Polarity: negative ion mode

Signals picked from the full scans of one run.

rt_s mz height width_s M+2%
997 926.213 2.0e1 8 -
997 714.174 1.6e1 6 -
997 201.858 3.8e1 17 -
997 465.332 3.4e1 4 -
997 234.822 3.3e1 4 -
997 496.302 1.1e1 3 -
998 831.595 1.1e1 5 -
998 264.169 8.1e0 7 -
998 518.973 6.1e0 4 -
998 198.868 1.6e1 4 -
998 137.892 6.1e0 3 -
999 713.481 3.6e1 8 -
999 717.597 2.1e1 5 -
999 701.488 8.1e0 2 -
1000 789.230 1.0e1 3 -
1000 299.775 5.1e0 3 -
1000 741.416 4.6e0 2 -
1001 485.276 2.3e1 3 -
1001 765.564 1.4e1 4 -
1001 779.646 6.1e0 4 -
1001 135.893 1.8e1 7 -
1001 569.377 7.1e0 4 -
1002 692.531 1.5e1 6 -
1002 696.539 1.2e1 4 -
1002 467.330 3.5e1 6 -
1002 713.175 2.8e1 4 -
1002 114.937 1.1e1 5 -
1003 465.323 2.8e1 7 -
1003 184.865 2.4e1 12 -
1003 711.498 2.0e1 4 -
1003 132.923 8.4e0 3 -
1004 806.623 3.2e1 3 -
1004 137.893 9.0e0 2 -
1004 218.828 2.7e1 6 -
1004 198.864 1.6e1 7 -
1004 705.492 1.4e1 4 -
1004 145.925 9.9e0 7 -
1004 118.931 9.0e0 5 -
1005 925.221 3.3e1 4 -
1005 691.545 2.3e1 6 -
1005 761.633 5.6e0 4 -
1005 406.270 3.4e1 11 -
1005 764.560 2.4e1 7 -
1005 717.561 1.3e1 4 -
1005 759.602 1.1e1 3 -
1005 727.500 8.1e0 5 -
1006 465.335 2.3e1 7 -
1006 114.932 1.3e1 3 -
1006 425.103 1.0e1 7 -
1006 563.463 8.6e0 3 -
1006 150.888 8.1e0 7 -
1006 421.237 7.1e0 4 -
1006 521.369 7.1e0 4 -
1007 763.579 3.6e1 4 -
1007 178.842 1.2e1 5 -
1007 482.326 1.1e1 4 -
1007 901.676 2.2e1 11 -
1007 236.813 1.8e1 4 -
1007 523.347 1.2e1 6 -
1007 437.332 1.2e1 6 -
1008 759.623 1.7e1 3 -
1008 714.167 1.6e1 5 -
1008 573.427 1.5e1 3 -
1008 611.453 6.6e0 5 -
1008 764.578 2.9e1 7 -
1008 235.818 1.0e1 3 -
1009 118.930 1.4e1 2 -
1009 197.859 1.4e1 4 -
1009 627.447 1.2e1 4 -
1010 919.652 1.0e1 7 -
1010 683.509 3.6e1 6 -
1010 118.901 1.4e1 5 -
1011 465.337 4.1e1 10 -
1011 697.511 4.0e1 9 -
1011 572.423 3.2e1 5 -
1011 699.507 1.9e1 5 -
1011 325.184 1.9e1 5 -
1012 713.183 3.1e1 12 -
1012 182.991 1.8e1 9 -
1013 125.929 2.5e1 6 -
1013 585.383 1.3e1 6 -
1013 711.498 1.1e1 3 -
1013 790.211 9.1e0 5 -
1013 137.892 9.1e0 7 -
1013 725.488 8.8e0 4 -
1013 495.413 5.1e0 3 -
1014 135.894 1.9e1 8 -
1014 407.258 1.7e1 5 -
1014 637.156 1.6e1 5 -
1014 481.344 3.5e1 6 -
1014 114.935 1.8e1 5 -
1014 120.896 7.1e0 8 -
1015 806.615 3.9e1 3 -
1015 797.587 7.1e0 5 -
1015 132.866 6.9e0 6 -
1015 713.517 1.9e1 6 -
1015 573.446 1.3e1 4 -
1015 727.505 8.1e0 5 -
1015 265.154 7.1e0 4 -
1016 201.857 3.2e1 5 -
1016 299.257 7.4e0 3 -
1016 612.414 6.1e0 5 -
1016 764.582 3.9e1 7 -
1016 683.503 3.2e1 5 -
1016 182.986 1.4e1 4 -
1016 685.489 1.4e1 5 -
1016 705.474 8.1e0 4 -
1017 234.819 3.8e1 15 -
1017 150.893 1.1e1 5 -
1017 1001.267 1.0e1 5 -
1018 201.861 3.4e1 4 -
1018 645.553 1.5e1 6 -
1018 1337.996 8.1e0 3 -
1019 118.898 1.4e1 4 -
1019 903.657 8.1e0 5 -
1019 726.493 6.1e0 6 -
1019 312.825 5.1e0 3 -
1019 679.394 2.7e1 3 -
1019 139.944 5.1e0 4 -
1020 184.862 1.9e1 3 -
1020 114.936 1.6e1 9 -
1020 861.604 6.1e0 3 -
1021 901.673 1.7e1 3 -
1021 542.430 1.2e1 4 -
1021 718.557 1.1e1 13 -
1021 715.150 1.1e1 4 -
1022 118.902 2.4e1 7 -
1022 197.813 2.0e1 5 -
1022 541.425 1.8e1 6 -
1022 162.841 1.6e1 4 -
1022 859.589 1.0e1 4 -
1022 135.897 3.4e1 6 -
1022 681.520 2.8e1 7 -
1022 585.366 2.1e1 3 -
1022 102.934 1.6e1 17 -
1022 612.438 1.3e1 3 -
1022 178.838 1.3e1 4 -
1022 505.362 8.1e0 4 -
1023 713.178 2.7e1 17 -
1023 468.341 2.4e1 3 -
1023 265.153 1.3e1 7 -
1023 683.511 4.3e1 7 -
1023 132.901 2.2e1 11 -
1023 628.453 9.1e0 6 -
1023 718.951 6.9e0 5 -
1024 926.213 2.2e1 7 -
1024 406.271 4.1e1 13 -
1024 236.819 3.6e1 9 -
1024 235.816 1.9e1 4 -
1024 132.863 1.0e1 4 -
1025 807.614 3.3e1 6 -
1025 509.343 1.0e1 7 -
1025 433.332 6.1e0 4 -
1025 197.809 1.2e1 3 -
1026 495.332 4.1e1 6 -
1026 197.854 1.3e1 4 -
1026 761.590 9.8e0 4 -
1026 523.334 9.1e0 6 -
1026 653.476 2.4e1 3 -
1026 681.550 9.9e0 3 -
1027 597.397 1.2e1 3 -
1027 902.626 5.1e0 4 -
1027 691.528 3.4e1 16 -
1027 925.221 3.2e1 8 -
1027 765.591 2.4e1 3 -
1027 102.933 1.8e1 21 -
1027 182.991 1.4e1 7 -
1027 132.868 1.3e1 9 -
1027 529.296 5.1e0 4 -
1028 325.189 2.4e1 4 -
1028 125.927 1.7e1 6 -
1028 838.485 8.1e0 4 -
1029 649.249 3.2e1 3 -
1029 653.493 2.7e1 4 -
1029 808.601 1.2e1 3 -
1029 650.233 1.0e1 4 -
1029 549.326 7.1e0 3 -
1029 683.506 3.7e1 5 -
1029 135.897 3.0e1 5 -
1029 264.168 1.2e1 5 -
1030 926.238 1.6e1 3 -
1030 696.566 1.4e1 5 -
1030 764.579 4.1e1 19 -
1030 571.380 2.6e1 5 -
1030 150.888 1.1e1 7 -
1031 915.658 1.6e1 4 -
1031 819.572 1.3e1 5 -
1031 1133.828 7.1e0 5 -
1032 692.536 2.1e1 2 -
1032 698.508 2.1e1 6 -
1032 263.164 1.9e1 3 -
1032 558.420 7.1e0 4 -
1032 925.244 3.2e1 4 -
1032 483.339 2.5e1 4 -
1032 705.453 1.3e1 5 -
1032 145.925 1.3e1 13 -
1033 691.520 4.2e1 5 -
1033 572.433 2.3e1 7 -
1033 395.246 9.1e0 9 -
1033 168.990 9.1e0 11 -
1033 162.841 7.1e0 4 -
1034 467.328 3.3e1 4 -
1034 723.562 1.2e1 6 -
1034 654.476 7.1e0 5 -
1034 765.590 2.7e1 9 -
1034 236.819 2.3e1 6 -
1034 118.898 2.1e1 3 -
1035 684.511 1.8e1 6 -
1035 312.837 1.4e1 8 -
1035 528.459 1.2e1 8 -
1035 480.354 4.1e1 3 -
1035 572.427 2.1e1 7 -
1035 569.425 1.4e1 5 -
1035 915.676 1.2e1 4 -
1035 719.561 1.0e1 4 -
1035 523.366 7.1e0 5 -
1036 917.694 1.0e1 6 -
1036 263.167 2.8e1 5 -
1037 135.894 3.6e1 14 -
1037 527.441 3.2e1 3 -
1037 473.261 2.3e1 9 -
1037 202.859 1.2e1 6 -
1037 613.384 6.7e0 4 -
1037 463.216 4.1e0 5 -
1037 265.149 1.2e1 6 -
1038 901.673 1.5e1 4 -
1038 216.846 1.3e1 6 -
1038 425.094 9.0e0 2 -
1038 118.902 2.8e1 9 -
1038 132.993 1.4e1 4 -
1038 755.538 1.2e1 3 -
1038 693.521 9.4e0 6 -
1039 495.328 2.2e1 6 -
1039 406.275 3.3e1 3 -
1039 236.817 3.0e1 3 -
1039 220.825 2.1e1 4 -
1039 527.449 2.0e1 3 -
1040 681.524 4.1e1 11 -
1040 137.896 1.6e1 5 -
1041 218.824 4.3e1 5 -
1041 485.277 3.6e1 6 -
1041 700.494 3.2e1 5 -
1041 466.337 3.0e1 3 -
1041 263.162 2.4e1 4 -
1041 926.238 2.3e1 8 -
1041 293.183 1.0e1 4 -
1041 256.096 7.1e0 3 -
1041 682.532 2.0e1 3 -
1042 407.271 1.7e1 8 -
1042 138.894 8.1e0 6 -
1042 683.506 3.9e1 10 -
1042 132.867 9.9e0 4 -
1042 761.611 9.1e0 6 -
1043 695.534 2.4e1 3 -
1043 321.210 8.3e0 7 -
1043 692.539 1.5e1 4 -
1044 764.588 3.7e1 6 -
1044 452.336 1.8e1 4 -
1044 683.499 4.1e1 10 -
1044 713.173 2.7e1 7 -
1044 637.149 1.6e1 13 -
1045 325.187 2.2e1 7 -
1045 197.856 1.1e1 6 -
1045 720.519 9.1e0 4 -
1046 201.856 3.2e1 4 -
1046 118.898 2.0e1 4 -
1046 150.887 1.7e1 6 -
1046 925.229 3.1e1 3 -
1047 915.676 2.5e1 6 -
1047 368.988 9.1e0 6 -
1047 125.900 6.1e0 6 -
1047 135.895 4.2e1 16 -
1047 125.933 1.4e1 5 -
1048 926.218 2.4e1 8 -
1048 102.936 1.4e1 3 -
1048 185.868 5.1e0 4 -
1048 920.699 1.2e1 6 -
1049 452.347 2.0e1 4 -
1049 820.532 1.3e1 3 -
1049 202.865 8.8e0 8 -
1049 321.214 5.1e0 6 -
1049 114.934 1.5e1 3 -
1049 235.832 1.3e1 5 -
1049 197.863 1.1e1 5 -
1049 125.927 1.0e1 4 -
1050 407.274 1.6e1 4 -
1050 717.569 1.6e1 3 -
1050 114.932 1.5e1 6 -
1050 761.625 1.1e1 8 -
1050 118.902 2.8e1 10 -
1050 925.247 2.4e1 5 -
1050 668.516 2.3e1 10 -
1050 235.822 1.9e1 4 -
1050 150.893 1.7e1 6 -
1050 645.521 1.5e1 7 -
1050 198.862 1.5e1 8 -
1050 920.699 1.2e1 6 -
1051 201.860 3.1e1 5 -
1051 339.197 1.5e1 9 -
1051 888.658 1.1e1 3 -
1051 162.838 1.1e1 8 -
1051 639.474 9.7e0 6 -
1051 311.175 4.1e0 5 -
1051 195.809 1.1e1 5 -
1051 486.297 8.9e0 6 -
1052 263.167 2.6e1 8 -
1052 918.678 1.3e1 5 -
1052 219.834 8.1e0 4 -
1052 885.671 2.4e1 4 -
1052 819.630 1.0e1 6 -
1052 264.158 5.3e0 4 -
1053 201.857 3.9e1 4 -
1053 696.553 2.5e1 6 -
1053 220.822 1.7e1 6 -
1054 700.486 1.6e1 4 -
1054 199.804 4.7e0 4 -
1054 667.503 2.0e1 4 -
1055 885.680 2.7e1 2 -
1055 225.802 3.1e1 5 -
1055 125.927 2.3e1 8 -
1055 979.731 8.1e0 10 -
1056 691.522 3.3e1 8 -
1056 486.277 2.0e1 5 -
1056 127.897 1.6e1 4 -
1056 918.654 6.1e0 4 -
1056 697.516 3.1e1 5 -
1056 221.805 2.5e1 6 -
1056 717.558 1.8e1 4 -
1056 310.737 1.2e1 6 -
1056 712.498 1.1e1 6 -
1057 139.898 7.1e0 3 -
1057 572.434 2.7e1 4 -
1057 693.537 1.0e1 3 -
1058 481.330 3.6e1 11 -
1058 479.340 1.6e1 6 -
1058 139.947 1.1e1 5 -
1058 929.675 9.9e0 5 -
1058 886.683 1.9e1 4 -
1058 641.474 1.0e1 4 -
1058 127.901 1.0e1 6 -
1059 529.422 4.2e1 3 -
1059 753.530 1.4e1 5 -
1060 925.223 2.2e1 9 -
1060 201.858 2.2e1 8 -
1060 714.191 1.5e1 6 -
1060 1339.040 1.1e1 4 -
1060 120.898 7.1e0 4 -
1061 759.628 2.1e1 5 -
1061 102.963 1.2e1 5 -
1061 888.666 1.0e1 6 -
1061 466.343 1.9e1 9 -
1062 407.275 1.8e1 4 -
1062 222.843 1.8e1 8 -
1062 102.933 1.5e1 5 -
1062 760.623 1.4e1 4 -
1063 135.897 2.7e1 6 -
1063 473.253 2.2e1 5 -
1063 713.173 1.6e1 7 -
1063 132.919 1.5e1 5 -
1064 915.660 2.3e1 6 -
1064 182.989 1.8e1 4 -
1064 482.332 1.5e1 6 -
1064 764.582 3.7e1 3 -
1065 136.859 1.2e1 4 -
1065 572.432 2.1e1 5 -
1065 693.546 1.2e1 5 -
1065 872.658 1.0e1 6 -
1066 667.518 1.8e1 6 -
1066 807.620 3.9e1 10 -
1066 713.194 1.8e1 3 -
1066 684.516 1.7e1 9 -
1067 901.690 1.5e1 10 -
1072 177.846 3.3e1 4 -
1072 242.796 3.8e1 6 -
1073 166.840 4.3e1 4 -
1073 129.869 3.7e1 4 -
1073 281.759 2.9e1 4 -
1074 404.726 4.0e1 4 -
1074 206.832 3.8e1 6 -
1074 122.893 3.4e1 5 -
1074 368.756 2.5e1 5 -
1074 209.832 2.5e1 5 -
1074 159.861 2.1e1 5 -
1075 165.844 2.3e1 4 -
1075 507.640 1.8e1 5 -
1075 245.803 3.4e1 5 -
1075 632.593 2.3e1 4 -
1076 112.986 3.3e1 3 -
1076 689.612 2.4e1 9 -
1076 289.798 3.1e1 7 -
1076 186.882 2.5e1 6 -
1076 794.536 2.3e1 6 -
1076 138.873 2.3e1 5 -
1077 638.637 3.8e1 11 -
1077 135.903 3.6e1 7 -
1077 611.700 3.3e1 3 -
1077 759.562 2.7e1 4 -
1077 332.792 2.5e1 4 -
1077 410.767 2.4e1 7 -
1077 101.938 2.3e1 7 -
